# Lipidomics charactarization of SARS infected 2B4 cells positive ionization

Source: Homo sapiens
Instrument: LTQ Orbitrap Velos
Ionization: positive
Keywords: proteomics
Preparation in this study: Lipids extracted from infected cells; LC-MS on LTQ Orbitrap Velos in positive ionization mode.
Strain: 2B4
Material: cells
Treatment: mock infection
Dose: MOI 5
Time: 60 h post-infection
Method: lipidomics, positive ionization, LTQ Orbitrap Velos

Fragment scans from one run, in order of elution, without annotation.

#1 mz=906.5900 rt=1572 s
{183.9673, 139}
{352.9287, 96}
{537.5939, 89}
{578.4694, 85}
{615.4280, 92}
{629.7191, 90}
{646.5511, 148}
{647.6095, 132}
{650.5069, 93}
{654.5515, 122}
{667.7289, 89}
{755.5435, 107}
{794.4225, 91}
{842.7712, 121}
{846.6740, 218}
{850.6356, 97}
{871.5814, 90}
{874.6634, 145}
{877.6959, 195}
{888.6731, 1000}
{889.7350, 956}
{906.5968, 783}

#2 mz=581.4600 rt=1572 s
{270.2326, 1000}
{271.2300, 515}
{337.1673, 65}
{338.1685, 35}
{371.0189, 26}
{525.3101, 87}
{562.4636, 157}
{563.4635, 254}

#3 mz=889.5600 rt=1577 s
{341.2603, 31}
{342.2562, 27}
{343.3340, 44}
{344.2341, 25}
{345.2615, 20}
{627.5472, 187}
{628.5696, 295}
{629.5791, 1000}
{871.5729, 93}

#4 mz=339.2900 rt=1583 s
{81.0640, 143}
{83.0929, 86}
{95.0785, 202}
{97.0822, 124}
{109.0845, 152}
{111.0719, 71}
{121.0801, 174}
{123.0682, 79}
{135.0612, 236}
{149.0786, 168}
{151.0937, 77}
{163.0985, 105}
{165.1064, 76}
{177.1167, 76}
{247.2130, 523}
{265.2285, 1000}
{282.1400, 89}
{283.1373, 415}
{303.2612, 120}
{321.2792, 414}
{323.1664, 124}
{324.1762, 71}

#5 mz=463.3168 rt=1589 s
{197.0151, 8}
{290.1709, 10}
{333.3633, 6}
{337.1634, 6}
{390.2451, 7}
{407.2534, 68}
{417.2992, 7}
{425.2711, 14}
{427.3818, 9}
{435.3249, 14}
{445.3443, 104}
{446.2505, 24}
{448.2480, 10}
{463.3158, 1000}

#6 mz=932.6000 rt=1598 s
{286.9194, 1000}
{287.9359, 78}
{613.1275, 69}
{627.4750, 323}
{648.3569, 140}
{671.4591, 91}
{672.5967, 103}
{673.5859, 115}
{690.4382, 124}
{691.4047, 162}
{714.6301, 75}
{729.7305, 139}
{747.4590, 214}
{785.6241, 128}
{803.5594, 166}
{820.8381, 81}
{839.6477, 67}
{876.6586, 137}
{896.7455, 76}
{897.6055, 153}
{914.7188, 977}
{915.6597, 201}

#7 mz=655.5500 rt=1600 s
{145.0321, 267}
{157.0573, 264}
{159.0722, 321}
{171.0732, 339}
{173.0721, 298}
{185.0687, 336}
{199.0935, 291}
{201.1124, 379}
{213.1047, 328}
{267.2217, 338}
{268.2159, 292}
{313.2281, 279}
{314.2122, 281}
{341.2768, 945}
{342.2767, 913}
{369.2850, 711}
{370.2526, 1000}
{371.2662, 291}
{521.3857, 437}
{599.3813, 476}
{637.5527, 513}
{638.3267, 433}

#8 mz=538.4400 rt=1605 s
{180.9909, 25}
{240.0947, 32}
{269.1211, 25}
{270.2774, 695}
{271.3085, 26}
{282.2500, 27}
{283.2522, 40}
{288.2920, 146}
{295.1678, 129}
{356.2476, 69}
{412.3224, 22}
{519.5976, 29}
{520.4641, 1000}
{521.3872, 255}

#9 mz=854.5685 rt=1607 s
{184.0300, 267}
{184.9982, 23}
{259.1252, 225}
{377.3302, 25}
{419.3301, 31}
{526.4466, 85}
{544.3424, 1000}
{545.3828, 25}
{579.4096, 37}
{628.5576, 46}
{649.4255, 22}
{655.5809, 213}
{669.5673, 58}
{713.5402, 24}
{794.5875, 84}
{796.6332, 26}
{799.4962, 42}
{818.6418, 53}
{819.6470, 46}
{835.7011, 63}
{836.6365, 438}
{837.6650, 144}

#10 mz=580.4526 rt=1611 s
{270.2544, 1000}
{271.3083, 24}
{281.0984, 20}
{337.1641, 90}
{547.4963, 55}
{562.4661, 312}

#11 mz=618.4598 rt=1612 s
{184.0345, 101}
{265.1975, 336}
{266.2641, 89}
{279.1927, 400}
{280.2711, 113}
{321.3110, 91}
{329.2766, 76}
{335.3322, 200}
{337.3157, 75}
{341.2991, 160}
{342.3432, 177}
{343.2996, 191}
{363.0811, 100}
{489.3067, 115}
{531.3243, 600}
{543.5119, 118}
{544.5961, 91}
{562.3859, 135}
{583.4540, 160}
{599.8424, 154}
{600.4850, 1000}
{601.4327, 515}

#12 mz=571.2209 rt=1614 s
{197.1529, 138}
{340.0273, 106}
{515.3110, 92}
{552.4221, 25}
{554.1288, 1000}
{563.0447, 27}

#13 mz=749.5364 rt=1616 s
{183.9878, 1000}
{184.9880, 33}
{253.0210, 200}
{377.2709, 79}
{392.3048, 52}
{534.3929, 126}
{564.5775, 128}
{574.4393, 53}
{577.5739, 25}
{617.5147, 32}
{631.5490, 30}
{632.5538, 94}
{642.5381, 30}
{651.5270, 44}
{659.5911, 34}
{660.4946, 160}
{661.4918, 189}
{677.4909, 46}
{703.5126, 26}
{713.5093, 41}
{719.3578, 172}
{731.5089, 206}

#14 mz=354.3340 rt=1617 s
{88.0773, 1000}
{97.1243, 37}
{103.0631, 48}
{175.1454, 48}
{191.1173, 47}
{242.0403, 28}
{256.1451, 34}
{266.9827, 669}
{269.2036, 37}
{284.9174, 95}
{291.3254, 37}
{296.2366, 41}
{297.1489, 176}
{298.1573, 294}
{299.2175, 54}
{309.3058, 158}
{319.2660, 40}
{326.2165, 66}
{327.3226, 25}
{336.2308, 243}
{337.2481, 195}
{339.1502, 101}

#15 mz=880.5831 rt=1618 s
{183.9816, 194}
{283.0043, 127}
{544.3575, 80}
{552.3776, 85}
{570.2844, 1000}
{604.4792, 69}
{621.5097, 356}
{625.5276, 76}
{651.5758, 60}
{746.1912, 65}
{751.5411, 60}
{782.5594, 56}
{789.0805, 62}
{793.5652, 422}
{794.5779, 91}
{820.5346, 65}
{821.5833, 112}
{824.6064, 63}
{844.5381, 104}
{845.5291, 83}
{862.4575, 816}
{863.2825, 150}

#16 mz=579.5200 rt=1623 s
{237.1005, 31}
{239.1909, 32}
{240.1841, 35}
{265.2261, 41}
{266.1918, 65}
{267.1845, 28}
{270.2368, 1000}
{271.2131, 23}
{281.1808, 28}
{337.1738, 92}
{487.3857, 24}
{505.5776, 25}
{523.2988, 37}
{561.4408, 55}
{562.4594, 382}

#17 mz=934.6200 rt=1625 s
{281.0851, 32}
{282.9850, 96}
{286.9264, 104}
{287.9585, 35}
{605.6321, 29}
{636.6614, 25}
{650.3297, 53}
{652.6733, 88}
{653.7041, 50}
{673.6087, 167}
{674.5602, 1000}
{675.4940, 51}
{676.5967, 34}
{692.5162, 79}
{789.5121, 30}
{793.6363, 31}
{878.4958, 102}
{898.5528, 55}
{899.6129, 41}
{905.6552, 40}
{915.0614, 53}
{916.6916, 339}

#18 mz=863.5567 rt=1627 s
{184.0711, 69}
{510.3918, 277}
{511.3805, 539}
{539.3901, 51}
{603.6181, 304}
{611.4814, 41}
{648.5560, 50}
{649.5378, 99}
{652.6382, 224}
{677.5986, 81}
{678.5904, 1000}
{765.7195, 26}
{776.5192, 56}
{803.5632, 41}
{804.4023, 29}
{819.7274, 68}
{827.6885, 94}
{828.7148, 36}
{834.6246, 86}
{845.6351, 774}
{846.6240, 57}
{847.4770, 29}

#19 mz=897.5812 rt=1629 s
{188.0002, 37}
{203.0211, 94}
{259.1021, 1000}
{260.0292, 51}
{637.5422, 106}
{639.4382, 133}
{679.4257, 51}
{879.6248, 26}

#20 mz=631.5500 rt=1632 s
{145.0241, 97}
{161.0485, 92}
{163.0784, 180}
{175.1044, 88}
{187.0918, 86}
{189.0965, 112}
{267.2190, 197}
{268.2123, 182}
{271.1992, 136}
{272.1756, 165}
{289.1830, 209}
{290.1883, 243}
{328.2108, 100}
{341.2478, 160}
{342.2653, 182}
{343.2816, 107}
{345.2399, 661}
{346.2388, 1000}
{347.2294, 267}
{556.5229, 190}
{557.5066, 102}
{574.5918, 104}

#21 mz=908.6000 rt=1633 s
{281.0406, 83}
{283.0705, 210}
{286.8930, 140}
{626.6420, 113}
{628.7250, 142}
{629.5220, 59}
{647.5892, 174}
{648.6270, 1000}
{649.5669, 88}
{650.4894, 678}
{723.7260, 84}
{761.6005, 58}
{793.3537, 64}
{819.4240, 101}
{849.6886, 61}
{850.6029, 63}
{864.5929, 106}
{873.6542, 57}
{879.5618, 297}
{890.5750, 272}
{891.4274, 211}
{899.9373, 59}

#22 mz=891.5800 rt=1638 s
{347.3172, 26}
{505.2278, 63}
{507.3397, 26}
{539.3378, 45}
{567.2938, 34}
{605.4420, 28}
{607.3940, 55}
{628.7215, 25}
{629.5607, 284}
{630.5726, 391}
{631.5743, 1000}
{649.6096, 27}
{706.6334, 62}
{809.2082, 35}
{831.7173, 71}
{835.6282, 35}
{847.6630, 34}
{855.6781, 26}
{856.6060, 57}
{862.6791, 63}
{873.6209, 521}
{874.6416, 116}

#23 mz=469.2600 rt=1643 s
{399.1778, 496}
{413.2198, 57}
{433.2569, 1000}
{433.9375, 43}
{451.3061, 40}

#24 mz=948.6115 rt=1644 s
{549.4100, 94}
{627.6183, 119}
{629.6143, 462}
{653.6263, 93}
{688.2823, 242}
{689.3116, 111}
{690.5948, 153}
{692.6199, 100}
{731.5721, 117}
{769.5167, 102}
{781.4380, 89}
{794.6805, 93}
{801.6864, 108}
{819.5300, 539}
{875.5786, 181}
{892.4095, 327}
{904.5262, 102}
{913.5848, 241}
{919.5479, 100}
{930.6205, 1000}
{931.6573, 728}
{936.9428, 177}

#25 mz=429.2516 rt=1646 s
{317.0616, 36}
{318.8760, 24}
{340.9825, 141}
{373.1645, 1000}
{374.1720, 30}
{411.2934, 65}

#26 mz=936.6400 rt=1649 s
{282.9275, 55}
{528.3215, 47}
{639.3711, 35}
{654.5922, 38}
{675.5142, 56}
{676.5419, 367}
{677.3808, 33}
{693.4703, 43}
{694.4162, 193}
{695.3787, 214}
{732.4219, 119}
{733.4307, 223}
{749.5044, 105}
{750.4627, 516}
{751.4070, 1000}
{788.5042, 38}
{789.4957, 126}
{806.5839, 123}
{807.4696, 271}
{845.5753, 86}
{863.5054, 71}
{901.5836, 204}

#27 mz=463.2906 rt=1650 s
{196.9606, 36}
{363.1948, 831}
{407.2222, 83}
{427.3031, 1000}
{427.9172, 59}
{433.2869, 99}
{445.3387, 192}

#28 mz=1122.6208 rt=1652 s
{289.0876, 87}
{475.2049, 20}
{573.4102, 145}
{741.4389, 56}
{759.3869, 74}
{817.4911, 22}
{857.4144, 1000}
{873.4480, 47}
{891.4774, 25}
{909.4746, 77}
{989.5519, 78}
{1007.6369, 77}
{1104.9413, 33}
{1105.6541, 142}

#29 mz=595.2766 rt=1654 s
{184.0254, 27}
{239.1725, 311}
{321.9892, 233}
{576.8408, 25}
{578.2162, 1000}
{578.8543, 26}

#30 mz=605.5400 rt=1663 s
{134.9924, 78}
{151.0553, 66}
{247.1616, 204}
{249.1800, 88}
{264.1676, 69}
{265.1958, 1000}
{266.1759, 223}
{267.2034, 378}
{293.2291, 66}
{319.2454, 66}
{320.2074, 86}
{321.2051, 222}
{322.2318, 65}
{341.2659, 179}
{342.2657, 271}
{343.2690, 164}
{363.3008, 84}
{530.5237, 77}
{531.5325, 183}
{549.4338, 129}
{587.3844, 228}
{588.4081, 68}

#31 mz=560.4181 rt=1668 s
{251.1768, 69}
{291.2237, 62}
{417.1867, 164}
{419.2624, 64}
{447.3381, 50}
{459.2912, 57}
{473.2673, 67}
{500.4324, 217}
{501.5136, 89}
{504.3359, 992}
{514.3923, 129}
{516.5029, 54}
{518.3457, 66}
{522.3536, 73}
{524.5082, 163}
{525.3321, 107}
{530.3477, 81}
{532.3878, 53}
{541.6115, 47}
{542.4354, 1000}
{543.3551, 667}
{551.3489, 48}

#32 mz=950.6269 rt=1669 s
{543.3328, 30}
{597.2645, 37}
{653.2419, 224}
{691.3535, 59}
{709.3107, 803}
{747.4257, 164}
{765.3656, 1000}
{803.5640, 63}
{821.3657, 128}
{859.5873, 47}
{877.3869, 25}

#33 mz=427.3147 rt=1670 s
{327.2220, 1000}
{345.2238, 56}
{371.3042, 102}
{397.3103, 157}
{409.3078, 233}

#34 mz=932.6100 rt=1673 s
{259.1072, 89}
{287.0279, 562}
{287.8741, 65}
{583.6445, 79}
{627.4744, 65}
{639.5299, 115}
{640.5392, 92}
{648.4994, 61}
{668.5645, 54}
{671.4423, 72}
{672.5441, 167}
{673.6534, 52}
{674.6807, 95}
{747.4235, 263}
{803.3549, 223}
{841.5757, 454}
{859.6835, 98}
{876.4585, 102}
{896.6919, 94}
{897.7394, 1000}
{914.5992, 564}
{915.4734, 438}

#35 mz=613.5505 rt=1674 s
{131.0783, 57}
{157.0072, 82}
{171.0338, 102}
{185.0124, 72}
{187.0723, 67}
{199.0743, 80}
{201.0621, 75}
{203.0956, 296}
{213.0995, 63}
{253.2148, 102}
{269.1585, 1000}
{271.1763, 174}
{287.1692, 203}
{291.2441, 71}
{309.2183, 253}
{327.2351, 670}
{343.2178, 81}
{381.3372, 149}
{449.3092, 58}
{557.3138, 266}
{595.3950, 238}
{596.2512, 96}

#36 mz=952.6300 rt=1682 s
{584.3723, 34}
{598.3101, 41}
{653.4562, 59}
{654.2581, 138}
{655.2700, 181}
{692.4496, 123}
{693.4222, 61}
{709.4498, 167}
{710.4178, 507}
{711.3461, 710}
{712.0524, 32}
{748.3962, 54}
{749.5292, 185}
{765.5950, 138}
{766.4456, 446}
{767.3989, 1000}
{805.5143, 77}
{822.4556, 40}
{823.4086, 81}
{861.5840, 48}
{879.4251, 31}
{934.5753, 124}

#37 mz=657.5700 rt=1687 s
{145.0234, 177}
{159.0443, 145}
{171.0500, 157}
{201.0762, 190}
{203.1008, 314}
{204.1049, 205}
{215.1106, 202}
{267.1972, 192}
{268.2216, 185}
{297.1852, 163}
{298.1959, 241}
{315.1981, 152}
{316.2121, 163}
{341.2675, 576}
{342.2894, 673}
{343.2674, 162}
{354.2741, 159}
{371.2618, 658}
{372.2683, 1000}
{373.2597, 274}
{582.5416, 182}
{639.4965, 214}

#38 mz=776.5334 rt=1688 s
{184.0284, 37}
{577.5454, 110}
{591.5406, 1000}
{592.2219, 48}
{758.6035, 265}

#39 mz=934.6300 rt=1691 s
{527.3087, 69}
{583.4288, 22}
{637.2670, 49}
{674.7107, 31}
{675.3956, 51}
{692.7302, 31}
{693.3839, 198}
{731.4316, 266}
{749.3935, 1000}
{750.1739, 38}
{787.4955, 124}
{805.3911, 237}
{843.6122, 63}
{861.6196, 51}
{899.6024, 114}
{916.7723, 24}

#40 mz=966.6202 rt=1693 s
{543.3258, 23}
{613.3042, 235}
{651.3865, 44}
{669.2655, 511}
{707.3779, 112}
{725.2678, 1000}
{725.9865, 64}
{763.5083, 135}
{781.3798, 732}
{819.4829, 50}
{837.3087, 24}
{893.5135, 25}
{948.6187, 68}
{949.5089, 25}

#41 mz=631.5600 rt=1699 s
{163.1172, 27}
{247.1838, 30}
{265.2116, 130}
{267.2103, 28}
{271.1967, 71}
{272.1990, 73}
{275.2296, 32}
{289.2082, 30}
{290.2317, 32}
{293.2292, 153}
{321.3047, 33}
{341.2929, 699}
{342.2855, 1000}
{343.2777, 357}
{345.2596, 89}
{346.2573, 126}
{347.2649, 42}
{349.2773, 77}
{557.5372, 69}
{575.4197, 59}
{613.5024, 73}
{614.3235, 33}

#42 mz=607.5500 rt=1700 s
{135.0480, 90}
{137.0552, 76}
{149.0547, 72}
{151.0944, 78}
{165.1020, 77}
{184.0186, 79}
{247.1918, 195}
{248.2076, 179}
{249.2236, 98}
{250.2126, 68}
{265.2139, 973}
{266.2108, 1000}
{267.2303, 553}
{268.2307, 378}
{321.2492, 185}
{322.2571, 261}
{323.2606, 89}
{532.5404, 268}
{533.5427, 123}
{550.5796, 66}
{551.4346, 93}
{589.4641, 429}

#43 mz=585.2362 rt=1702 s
{211.1366, 248}
{270.2192, 23}
{297.1436, 40}
{298.2599, 38}
{339.9720, 164}
{528.3928, 28}
{529.3119, 54}
{566.4077, 42}
{567.5826, 178}
{568.2159, 1000}

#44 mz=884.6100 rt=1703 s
{184.0647, 114}
{282.9830, 326}
{508.4041, 130}
{510.2408, 74}
{544.4913, 51}
{605.5024, 120}
{624.5828, 254}
{625.6071, 194}
{626.6431, 59}
{627.6063, 48}
{628.6000, 103}
{629.6396, 47}
{680.6378, 49}
{699.5264, 72}
{769.6030, 72}
{824.5826, 60}
{848.6401, 187}
{849.6103, 80}
{856.6049, 55}
{866.6099, 1000}
{867.5708, 99}
{884.6205, 183}

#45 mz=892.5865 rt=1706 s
{323.2257, 32}
{483.1848, 61}
{501.1729, 286}
{539.2335, 80}
{557.2364, 316}
{595.2664, 41}
{633.2012, 70}
{651.2651, 229}
{689.3846, 218}
{707.3262, 763}
{745.4691, 439}
{763.3705, 1000}
{801.5173, 265}
{818.9884, 91}
{819.6121, 423}
{857.5814, 127}
{874.6614, 73}
{875.6421, 59}

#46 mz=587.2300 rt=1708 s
{211.1259, 176}
{212.1520, 49}
{213.1841, 38}
{339.9710, 39}
{340.9912, 24}
{341.9826, 83}
{459.3685, 21}
{531.2296, 53}
{568.6541, 42}
{569.5785, 159}
{570.2181, 1000}

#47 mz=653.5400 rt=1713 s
{144.9978, 151}
{159.0200, 118}
{171.0147, 129}
{173.0185, 128}
{185.1304, 179}
{199.1276, 125}
{201.0620, 150}
{213.0392, 189}
{227.0894, 123}
{267.1713, 159}
{295.1423, 150}
{313.1736, 161}
{341.2390, 918}
{342.2300, 191}
{351.1822, 109}
{367.2357, 398}
{369.2226, 527}
{597.2919, 361}
{598.4448, 118}
{635.3330, 251}
{636.4581, 133}
{653.5342, 1000}

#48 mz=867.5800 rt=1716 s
{184.0814, 90}
{283.1382, 66}
{385.3325, 47}
{585.6130, 122}
{605.7207, 52}
{606.6483, 75}
{607.6788, 137}
{627.6324, 120}
{655.6747, 98}
{656.5880, 420}
{680.7313, 48}
{682.6182, 450}
{688.5493, 58}
{689.5865, 140}
{729.5726, 117}
{769.5697, 264}
{807.7687, 71}
{831.6063, 96}
{832.6953, 57}
{833.7612, 53}
{849.6155, 1000}
{850.6488, 129}

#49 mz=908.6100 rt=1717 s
{283.0017, 149}
{287.0101, 50}
{580.1862, 49}
{611.6516, 64}
{625.4662, 70}
{626.6366, 53}
{647.6191, 111}
{648.4982, 1000}
{650.4487, 185}
{652.8871, 45}
{666.7787, 91}
{723.4536, 64}
{736.5590, 47}
{810.6416, 54}
{820.6482, 44}
{849.1508, 57}
{852.5830, 50}
{873.7765, 75}
{879.6584, 201}
{890.6213, 492}
{891.6035, 120}
{897.0864, 68}

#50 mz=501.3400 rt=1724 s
{191.1017, 30}
{443.3177, 109}
{444.2999, 895}
{445.2485, 1000}
{445.8958, 41}
{501.3463, 28}

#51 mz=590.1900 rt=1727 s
{251.2692, 35}
{265.2072, 56}
{298.3566, 28}
{303.2416, 26}
{307.2668, 29}
{313.2999, 36}
{319.3042, 30}
{339.3934, 23}
{442.3795, 49}
{447.2533, 41}
{449.4197, 56}
{515.4708, 28}
{520.3901, 42}
{529.6177, 31}
{530.3704, 71}
{531.5072, 54}
{533.4034, 45}
{534.4529, 55}
{554.6847, 43}
{571.5779, 98}
{572.5991, 314}
{573.4175, 1000}

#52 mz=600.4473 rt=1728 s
{203.1267, 33}
{204.2011, 22}
{263.1652, 28}
{269.1764, 63}
{270.1936, 69}
{271.2530, 21}
{311.2711, 29}
{313.2374, 1000}
{314.2384, 655}
{343.2694, 22}
{344.3192, 29}
{367.2902, 24}
{368.3515, 21}
{499.3996, 23}
{523.4391, 22}
{543.4221, 68}
{544.3919, 229}
{564.4915, 26}
{581.8225, 75}
{582.4828, 163}
{583.4104, 189}

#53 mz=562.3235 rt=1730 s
{206.1080, 231}
{208.1508, 105}
{219.1802, 98}
{224.1225, 169}
{234.0543, 112}
{252.1235, 588}
{255.0164, 275}
{264.1949, 64}
{270.1948, 75}
{310.1203, 77}
{311.1341, 288}
{328.1499, 666}
{329.1805, 99}
{422.2982, 64}
{488.2870, 131}
{503.3901, 178}
{505.3611, 59}
{506.2965, 813}
{516.3393, 1000}
{526.4534, 68}
{544.3813, 654}
{545.3716, 153}

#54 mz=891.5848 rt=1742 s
{283.0965, 79}
{505.3259, 95}
{507.2938, 125}
{539.3920, 88}
{548.4354, 56}
{583.4337, 89}
{591.0040, 68}
{607.4571, 55}
{609.5594, 146}
{611.4859, 93}
{629.5480, 129}
{631.6397, 1000}
{705.6715, 113}
{706.6002, 756}
{790.4569, 70}
{793.7692, 64}
{831.7173, 93}
{837.7758, 60}
{855.7819, 133}
{856.6503, 93}
{873.5912, 799}
{874.6306, 92}

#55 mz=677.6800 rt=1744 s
{184.0248, 127}
{185.0021, 23}
{321.2921, 44}
{322.2560, 35}
{323.2736, 25}
{338.3190, 480}
{339.3229, 1000}
{340.3004, 582}
{617.4431, 24}
{621.3568, 63}
{659.5004, 30}
{660.4523, 56}

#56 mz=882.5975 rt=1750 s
{184.0120, 197}
{282.9754, 258}
{284.0526, 103}
{286.9877, 99}
{544.4780, 239}
{572.4019, 148}
{600.5705, 88}
{607.6267, 96}
{621.5504, 167}
{622.5702, 729}
{623.4582, 268}
{627.5792, 93}
{683.7105, 118}
{697.6180, 139}
{723.3627, 114}
{724.5742, 87}
{795.4968, 487}
{822.4538, 130}
{847.6789, 89}
{864.5840, 1000}
{865.6475, 119}
{882.6085, 371}

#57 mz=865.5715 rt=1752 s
{184.1285, 43}
{463.2217, 65}
{491.5149, 44}
{509.2854, 66}
{510.3524, 35}
{511.4092, 39}
{581.3808, 41}
{599.5140, 47}
{605.5489, 136}
{606.4941, 38}
{652.5659, 79}
{654.6981, 147}
{679.5421, 121}
{680.5752, 1000}
{724.6534, 37}
{767.6574, 54}
{778.7230, 48}
{805.7242, 39}
{819.4680, 56}
{829.6011, 74}
{847.5935, 740}
{848.5639, 252}

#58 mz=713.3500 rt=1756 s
{393.2435, 21}
{577.6940, 36}
{578.4849, 234}
{579.4601, 626}
{615.6223, 23}
{639.3804, 28}
{650.2479, 119}
{657.4001, 72}
{678.4010, 34}
{683.4419, 30}
{695.7335, 251}
{696.3631, 1000}

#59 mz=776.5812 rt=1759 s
{183.9852, 613}
{577.5155, 95}
{591.5230, 912}
{592.2211, 37}
{758.5594, 1000}
{759.3673, 40}

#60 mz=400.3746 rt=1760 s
{116.0488, 23}
{129.0352, 356}
{157.0572, 24}
{270.2708, 48}
{298.2800, 1000}
{345.1566, 97}
{354.3672, 23}
{382.3027, 74}

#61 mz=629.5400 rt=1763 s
{175.0320, 22}
{189.1972, 21}
{203.1470, 23}
{267.2620, 39}
{270.2653, 21}
{271.2370, 87}
{289.2254, 54}
{327.2750, 28}
{341.3102, 1000}
{342.3078, 256}
{343.3219, 147}
{345.2868, 197}
{555.6102, 23}
{573.6310, 22}
{611.4915, 26}

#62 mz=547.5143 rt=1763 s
{210.1699, 1000}
{227.1913, 336}
{512.5008, 37}
{529.5029, 38}
{530.5032, 800}
{531.2244, 31}

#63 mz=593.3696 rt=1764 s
{184.0388, 74}
{219.2111, 44}
{235.1640, 51}
{253.1909, 62}
{254.3095, 48}
{265.1368, 88}
{266.2068, 75}
{267.2187, 83}
{298.2994, 87}
{333.2659, 42}
{387.1805, 45}
{459.3322, 84}
{519.3154, 108}
{536.2843, 114}
{537.2993, 847}
{538.3717, 47}
{547.4410, 187}
{557.4606, 77}
{574.5204, 55}
{575.4548, 1000}
{576.3846, 169}
{584.9961, 362}
